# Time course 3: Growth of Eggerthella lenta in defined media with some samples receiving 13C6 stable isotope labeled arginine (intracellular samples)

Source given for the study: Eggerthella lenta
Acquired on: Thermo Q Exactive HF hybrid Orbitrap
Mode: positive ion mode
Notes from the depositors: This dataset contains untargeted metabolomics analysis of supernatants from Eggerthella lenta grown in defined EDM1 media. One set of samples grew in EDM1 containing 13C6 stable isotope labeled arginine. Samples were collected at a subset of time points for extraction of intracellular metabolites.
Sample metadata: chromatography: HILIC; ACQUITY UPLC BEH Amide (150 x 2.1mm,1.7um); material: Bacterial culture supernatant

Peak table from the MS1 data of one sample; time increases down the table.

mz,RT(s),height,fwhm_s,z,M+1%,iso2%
183.9851,110,2.1e5,3,-,-,-
246.0062,110,1.9e5,5,-,-,-
350.9101,110,1.8e5,5,-,-,-
71.0493,110,1.5e5,5,-,-,-
99.0136,110,7.6e4,4,-,-,-
176.1438,110,4.8e4,29,-,-,-
182.9778,110,2.4e5,16,-,-,-
223.0544,110,4.6e4,3,-,-,-
214.0705,111,3.5e5,3,-,-,-
250.9854,111,3.1e5,4,-,-,-
214.1457,111,2.9e5,11,-,-,-
141.9898,111,8.9e4,11,-,-,-
233.1221,111,7.4e4,30,-,-,-
450.8350,111,5.7e4,3,-,-,-
196.1616,112,2.4e5,12,-,-,-
388.2548,114,1.6e5,5,-,-,-
140.9668,114,7.3e4,5,-,-,-
182.9683,114,7.1e4,3,-,-,-
196.2211,114,6.6e4,6,-,-,-
181.1701,114,5.6e4,6,-,-,-
122.0966,114,8.3e5,5,1,8,-
214.1494,114,2.6e5,3,-,-,-
214.0672,114,1.9e5,10,-,-,-
274.2743,114,1.4e5,43,-,-,-
198.1957,114,9.0e4,4,-,-,-
248.8631,114,8.0e4,17,-,-,-
214.1331,114,7.7e4,5,-,-,-
87.0042,114,6.7e4,18,-,-,-
407.9467,115,1.3e5,7,-,-,-
262.0168,115,1.0e5,7,-,-,-
432.2809,115,1.0e5,5,-,-,-
196.1836,115,8.3e4,9,-,-,-
196.1192,115,7.6e4,22,-,-,-
200.0744,115,5.4e4,32,-,-,-
214.0334,115,3.2e5,8,-,-,-
255.0978,115,1.5e5,6,-,-,-
197.1683,115,9.2e4,13,-,-,-
80.0496,115,4.6e4,11,-,-,-
214.0298,116,2.5e5,5,-,-,-
99.9693,116,6.7e4,5,-,-,-
187.1440,116,5.7e4,6,-,-,-
505.7497,116,5.1e4,10,-,-,-
75.0554,117,5.2e5,4,-,-,-
215.1049,117,1.0e5,4,-,-,-
214.1240,117,9.3e4,8,-,-,-
198.1957,117,9.2e4,14,-,-,-
214.0363,118,1.5e5,2,-,-,-
246.1521,118,1.5e5,11,-,-,-
230.2477,118,9.5e4,4,-,-,-
196.2193,118,7.3e4,3,-,-,-
180.1020,118,6.5e4,3,-,-,-
198.1744,118,6.4e4,6,-,-,-
136.0217,118,6.0e4,20,-,-,-
127.0868,118,5.5e4,6,-,-,-
119.9753,118,5.3e4,19,-,-,-
186.1684,118,4.3e4,14,-,-,-
183.9843,118,1.4e5,6,-,-,-
99.0138,118,1.1e5,10,-,-,-
214.1259,118,5.4e4,5,-,-,-
125.0905,118,4.8e4,9,-,-,-
183.0022,119,5.7e4,15,-,-,-
96.9610,119,1.6e5,3,-,-,-
214.0638,119,1.0e5,17,-,-,-
173.1286,119,7.3e4,7,-,-,-
141.9697,119,6.9e4,9,-,-,-
214.1488,120,2.5e5,9,-,-,-
214.0501,120,7.6e4,14,-,-,-
214.1320,120,5.3e4,8,-,-,-
214.1123,120,2.3e5,13,-,-,-
214.0601,120,9.4e4,4,-,-,-
196.1525,120,8.0e4,14,-,-,-
476.3072,120,8.0e4,6,-,-,-
182.9695,120,7.9e4,9,-,-,-
144.9714,120,5.1e4,14,-,-,-
227.1755,121,4.7e4,6,-,-,-
77.9989,121,5.8e4,7,-,-,-
196.1592,122,2.2e5,23,-,-,-
96.9610,122,1.3e5,3,-,-,-
99.9694,122,7.2e4,8,-,-,-
140.9668,122,6.8e4,10,-,-,-
90.5070,122,5.7e4,6,-,-,-
179.0644,122,4.7e4,8,-,-,-
98.0137,122,4.6e4,5,-,-,-
214.2110,122,4.6e4,12,-,-,-
88.0951,122,4.3e4,17,-,-,-
197.1682,123,8.3e4,6,-,-,-
73.0762,123,2.5e5,154,-,-,-
103.1312,123,4.4e4,28,-,-,-
110.0602,123,4.3e4,22,-,-,-
213.9758,123,4.3e4,7,-,-,-
183.9851,124,1.5e5,6,-,-,-
215.1045,124,1.1e5,5,-,-,-
197.1677,124,8.3e4,16,-,-,-
141.9278,124,7.4e4,18,-,-,-
520.3335,124,6.5e4,3,-,-,-
209.9460,124,6.4e4,10,-,-,-
309.8954,124,5.2e4,47,-,-,-
404.8164,124,4.9e4,24,-,-,-
299.9130,124,2.3e5,61,-,-,-
337.1214,124,4.7e4,6,-,-,-
296.1355,125,1.6e5,8,-,-,-
184.9895,125,9.8e4,3,-,-,-
187.9811,125,6.0e4,3,-,-,-
176.9598,125,5.1e4,11,-,-,-
214.1192,125,9.2e4,10,-,-,-
215.1051,127,9.9e4,5,-,-,-
196.1530,127,5.9e4,5,-,-,-
214.0568,127,7.4e4,11,-,-,-
99.9691,128,5.7e4,3,-,-,-
237.2325,128,4.7e4,8,-,-,-
355.8767,128,4.3e4,13,-,-,-
304.2849,128,7.6e5,17,-,-,-
130.1592,128,4.1e5,12,-,-,-
214.0303,128,2.4e5,5,-,-,-
96.9720,128,1.8e5,35,-,-,-
96.9610,128,1.4e5,28,-,-,-
144.9757,128,1.3e5,18,-,-,-
302.2692,128,8.2e4,4,-,-,-
211.1076,128,7.9e4,9,-,-,-
134.0812,128,7.1e4,4,-,-,-
140.9667,128,7.0e4,7,-,-,-
228.0082,128,5.3e4,13,-,-,-
71.0686,128,5.3e4,11,-,-,-
104.9591,128,5.2e4,24,-,-,-
99.0137,129,1.0e5,9,-,-,-
114.0744,129,5.5e4,6,-,-,-
198.1960,130,8.8e4,7,-,-,-
214.0489,130,7.4e4,7,-,-,-
197.1687,130,7.3e4,5,-,-,-
144.9734,130,5.0e4,5,-,-,-
131.0816,131,2.4e5,6,-,-,-
226.0280,131,1.3e5,5,-,-,-
208.1699,131,6.2e4,27,-,-,-
233.1215,131,6.1e4,3,-,-,-
110.5219,131,6.1e4,7,-,-,-
371.9579,131,5.7e4,4,-,-,-
214.2045,132,6.3e4,30,-,-,-
214.1309,132,5.8e4,4,-,-,-
215.1051,133,1.0e5,5,-,-,-
214.1260,133,7.1e4,9,-,-,-
505.7499,133,5.9e4,6,-,-,-
224.0742,134,1.0e5,11,-,-,-
213.2075,134,8.1e4,4,-,-,-
99.9692,134,5.9e4,7,-,-,-
152.0708,134,4.6e4,7,-,-,-
100.0394,134,4.5e4,14,-,-,-
168.0656,134,8.6e4,20,-,-,-
160.1333,134,5.0e4,11,-,-,-
99.0137,135,9.1e4,9,-,-,-
218.1537,135,8.3e4,11,-,-,-
239.1495,135,6.1e4,14,-,-,-
223.0544,135,5.9e4,38,-,-,-
286.2742,135,4.6e4,22,-,-,-
316.3212,135,3.4e5,4,1,21,-
214.0333,135,3.3e5,7,-,-,-
214.0604,135,8.2e4,14,-,-,-
345.0364,135,7.1e4,6,-,-,-
182.9409,135,7.0e4,10,-,-,-
140.9668,135,6.9e4,9,-,-,-
196.1205,135,6.7e4,28,-,-,-
217.0980,135,6.6e4,27,-,-,-
214.1122,137,2.3e5,3,-,-,-
196.1836,137,7.7e4,8,-,-,-
214.1485,137,3.3e5,12,-,-,-
215.1054,137,1.0e5,2,-,-,-
198.1952,137,8.0e4,11,-,-,-
233.1220,137,6.8e4,49,-,-,-
213.9749,137,5.4e4,17,-,-,-
97.9728,137,4.8e4,7,-,-,-
196.1804,138,2.0e5,9,-,-,-
357.8239,138,4.4e4,5,-,-,-
214.1089,138,3.4e5,17,-,-,-
84.0446,138,4.6e4,21,-,-,-
200.0745,138,4.3e4,6,-,-,-
214.9725,139,1.4e5,8,-,-,-
182.9764,139,2.4e5,31,-,-,-
92.0166,139,6.5e4,6,-,-,-
97.9652,139,4.7e4,6,-,-,-
151.0966,139,4.3e4,23,-,-,-
183.9853,140,1.3e5,5,-,-,-
458.8149,140,1.2e5,6,-,-,-
272.9029,140,4.7e4,5,-,-,-
332.3162,140,3.6e5,5,1,22,-
196.1547,140,1.1e5,17,-,-,-
197.1681,140,1.0e5,15,-,-,-
144.9771,140,8.4e4,4,-,-,-
198.1769,141,2.8e5,5,-,-,-
330.8952,141,2.2e5,5,-,-,-
251.0080,141,1.0e5,5,-,-,-
352.9141,141,8.0e4,5,-,-,-
196.1869,141,7.5e4,14,-,-,-
113.0347,142,7.0e5,5,-,-,-
378.9063,142,6.1e5,4,1,14,-
351.9160,142,2.4e5,5,-,-,-
444.9281,142,1.7e5,4,-,-,-
182.1906,142,1.3e5,14,-,-,-
376.9110,142,1.0e5,5,-,-,-
141.9907,142,7.2e4,19,-,-,-
110.5219,142,5.6e4,50,-,-,-
187.9812,142,4.9e4,6,-,-,-
212.1650,142,4.9e4,11,-,-,-
524.8368,142,4.5e4,3,-,-,-
119.9753,142,4.4e4,19,-,-,-
221.9937,142,4.3e4,11,-,-,-
310.8890,142,1.3e5,4,-,-,-
215.1039,142,9.8e4,7,-,-,-
214.0557,142,8.9e4,6,-,-,-
176.1438,142,5.5e4,10,-,-,-
206.0668,142,5.3e4,32,-,-,-
115.0949,142,4.8e4,27,-,-,-
343.8823,142,4.7e4,4,-,-,-
214.1331,142,4.4e4,13,-,-,-
179.0643,142,4.3e4,15,-,-,-
165.1390,142,4.3e4,18,-,-,-
198.1768,143,3.2e5,3,-,-,-
196.1615,143,2.4e5,17,-,-,-
142.0040,143,2.0e5,91,-,-,-
118.0322,143,1.8e5,6,-,-,-
90.0374,143,1.3e5,6,-,-,-
214.1191,143,1.0e5,6,-,-,-
141.9697,143,8.6e4,5,-,-,-
99.9693,143,6.7e4,8,-,-,-
277.8605,143,6.7e4,5,-,-,-
150.0551,143,6.2e4,7,-,-,-
141.9884,143,6.2e4,13,-,-,-
246.2428,143,5.8e4,7,-,-,-
140.9668,143,5.3e4,16,-,-,-
64.0160,143,4.6e4,5,-,-,-
99.0918,143,4.3e4,16,-,-,-
214.0306,143,2.8e5,6,-,-,-
214.1442,143,2.4e5,9,-,-,-
170.0814,143,6.1e4,4,-,-,-
98.5124,144,6.5e5,3,-,-,-
214.1517,144,1.1e5,7,-,-,-
87.0918,145,6.0e5,3,-,-,-
214.1477,145,2.9e5,5,-,-,-
102.0551,145,1.1e5,22,-,-,-
198.1960,145,1.0e5,13,-,-,-
371.9467,145,5.8e4,8,-,-,-
217.0980,145,5.5e4,8,-,-,-
184.5399,145,5.0e4,7,-,-,-
218.0911,145,4.9e4,5,-,-,-
314.0146,145,4.5e4,6,-,-,-
267.0432,146,5.8e4,11,-,-,-
109.0225,146,4.5e4,9,-,-,-
155.1545,148,5.2e4,6,-,-,-
198.1769,148,3.4e5,5,-,-,-
196.1615,148,2.5e5,4,-,-,-
141.9536,148,2.4e5,3,-,-,-
182.9778,148,2.2e5,4,-,-,-
182.9415,148,6.2e4,5,-,-,-
272.9030,148,4.7e4,11,-,-,-
214.1270,149,5.9e4,25,-,-,-
272.2951,149,3.5e5,4,1,17,-
214.0317,151,2.8e5,6,-,-,-
144.9759,151,1.1e5,4,-,-,-
407.8236,151,7.3e4,7,-,-,-
357.8239,151,6.6e4,4,-,-,-
494.8123,151,5.3e4,18,-,-,-
84.0445,151,4.8e4,14,-,-,-
214.1089,151,3.1e5,3,-,-,-
316.3213,151,2.8e5,4,1,24,-
214.0674,151,2.6e5,6,-,-,-
196.1878,151,6.5e4,7,-,-,-
183.0014,151,6.2e4,4,-,-,-
182.9388,151,6.1e4,20,-,-,-
196.1502,151,5.9e4,3,-,-,-
99.0135,151,5.8e4,5,-,-,-
190.0532,151,4.7e4,6,-,-,-
121.9663,152,6.3e5,103,-,-,-
196.1545,152,1.0e5,11,-,-,-
118.0323,152,9.7e4,6,-,-,-
214.1224,152,9.3e4,2,-,-,-
182.9692,152,7.1e4,7,-,-,-
212.1650,152,5.5e4,5,-,-,-
168.9198,152,4.3e4,19,-,-,-
196.1805,153,2.3e5,38,-,-,-
144.9890,153,1.1e5,23,-,-,-
110.0602,153,4.7e4,14,-,-,-
201.9763,153,4.4e4,20,-,-,-
183.9851,153,1.5e5,5,-,-,-
196.2200,153,7.3e4,40,-,-,-
141.9889,154,6.2e4,6,-,-,-
115.9642,155,1.1e5,23,-,-,-
99.0138,155,7.3e4,7,-,-,-
198.1769,156,2.8e5,13,-,-,-
214.0356,156,1.8e5,4,-,-,-
127.0504,156,1.4e5,6,-,-,-
184.9895,156,1.0e5,10,-,-,-
442.9471,156,5.1e4,5,-,-,-
143.1544,156,4.5e4,39,-,-,-
221.9936,156,4.5e4,24,-,-,-
146.0966,156,4.4e4,11,-,-,-
72.0810,157,8.2e5,3,-,-,-
214.0706,157,2.9e5,9,-,-,-
272.2949,157,2.6e5,4,-,-,-
343.0227,157,1.8e5,5,-,-,-
338.0436,157,7.7e4,7,-,-,-
214.0604,157,7.1e4,15,-,-,-
246.2429,157,6.9e4,14,-,-,-
125.0905,157,6.2e4,4,-,-,-
140.9668,157,5.8e4,5,-,-,-
154.9671,157,5.2e4,9,-,-,-
141.9673,157,1.2e5,20,-,-,-
99.0554,157,6.9e4,12,-,-,-
214.0559,157,6.5e4,16,-,-,-
195.1574,158,3.9e5,336,-,-,-
190.0897,158,3.5e5,14,-,-,-
197.1680,158,9.6e4,15,-,-,-
198.1958,158,8.4e4,6,-,-,-
196.2216,158,6.3e4,3,-,-,-
217.0980,158,6.2e4,22,-,-,-
182.9415,158,5.2e4,7,-,-,-
214.2048,158,5.1e4,19,-,-,-
182.1538,158,4.4e4,13,-,-,-
214.1494,158,2.5e5,3,-,-,-
178.0355,158,5.4e4,21,-,-,-
212.1649,158,4.4e4,14,-,-,-
141.9900,160,7.2e4,12,-,-,-
342.0542,160,5.1e4,4,-,-,-
196.1878,160,5.0e4,10,-,-,-
162.1279,160,4.8e4,4,-,-,-
247.1080,161,2.0e5,8,-,-,-
160.9646,162,3.7e5,6,-,-,-
201.9915,162,3.7e5,6,-,-,-
438.8346,162,1.4e5,5,-,-,-
197.1684,162,1.2e5,9,-,-,-
170.0814,162,1.0e5,5,-,-,-
196.1179,162,7.0e4,15,-,-,-
333.9310,162,6.1e4,3,-,-,-
140.9666,162,5.6e4,4,-,-,-
179.0642,162,5.2e4,21,-,-,-
151.0966,162,4.8e4,14,-,-,-
335.9316,162,5.3e4,4,-,-,-
178.9749,162,4.6e4,11,-,-,-
60.0446,163,5.0e5,15,-,-,-
144.9883,163,1.2e5,38,-,-,-
198.1962,163,9.1e4,12,-,-,-
99.0137,163,6.6e4,5,-,-,-
200.0746,163,5.5e4,30,-,-,-
292.9046,163,5.3e4,5,-,-,-
170.1290,163,4.3e4,5,-,-,-
128.1072,163,8.4e4,25,-,-,-
117.1388,163,4.4e4,41,-,-,-
72.0809,164,7.8e5,19,-,-,-
214.1192,164,1.3e5,6,-,-,-
214.0637,164,1.3e5,21,-,-,-
214.9775,164,8.0e4,10,-,-,-
133.0973,164,7.8e4,5,-,-,-
87.0918,164,6.7e5,12,-,-,-
133.9271,164,5.7e4,11,-,-,-
200.2371,165,1.2e5,8,-,-,-
196.1205,165,7.2e4,2,-,-,-
99.0137,165,6.5e4,5,-,-,-
140.9668,165,5.3e4,10,-,-,-
112.0758,165,5.2e4,72,-,-,-
208.1699,165,5.1e4,64,-,-,-
142.9914,165,2.8e5,52,-,-,-
141.9702,165,5.4e4,4,-,-,-
219.0482,165,5.3e4,74,-,-,-
214.1467,166,2.9e5,20,-,-,-
196.1615,166,2.4e5,20,-,-,-
176.0741,166,1.4e5,14,-,-,-
196.1560,166,9.8e4,5,-,-,-
215.1053,166,9.6e4,5,-,-,-
208.0469,166,9.0e4,16,-,-,-
213.2075,166,8.6e4,10,-,-,-
198.1960,166,8.4e4,5,-,-,-
183.0303,166,6.2e4,15,-,-,-
194.1181,166,5.2e4,10,-,-,-
210.1849,166,4.9e4,9,-,-,-
96.9610,167,1.4e5,26,-,-,-
131.0858,167,1.4e5,6,-,-,-
103.0867,167,1.1e5,74,-,-,-
302.2695,167,1.1e5,9,-,-,-
214.1156,167,8.5e4,8,-,-,-
196.2196,167,7.8e4,11,-,-,-
141.9886,167,6.8e4,6,-,-,-
99.9693,167,6.4e4,14,-,-,-
404.8165,167,6.2e4,22,-,-,-
228.0082,167,5.6e4,12,-,-,-
214.0303,167,2.5e5,5,-,-,-
196.1836,167,8.4e4,16,-,-,-
196.1894,168,5.4e4,6,-,-,-
119.0817,169,6.4e4,7,-,-,-
198.1769,170,2.8e5,5,-,-,-
144.9757,170,1.0e5,25,-,-,-
220.1703,170,6.4e4,33,-,-,-
97.9652,170,5.2e4,14,-,-,-
193.1056,170,4.8e4,4,-,-,-
146.1177,170,1.5e5,6,-,-,-
78.0423,170,5.4e4,27,-,-,-
99.9688,170,4.8e4,4,-,-,-
343.2121,170,4.3e4,4,-,-,-
133.1055,171,1.8e5,17,-,-,-
99.0137,171,7.9e4,3,-,-,-
196.2214,171,7.0e4,9,-,-,-
183.0323,171,5.0e4,4,-,-,-
196.1592,171,2.3e5,57,-,-,-
214.0494,171,6.6e4,4,-,-,-
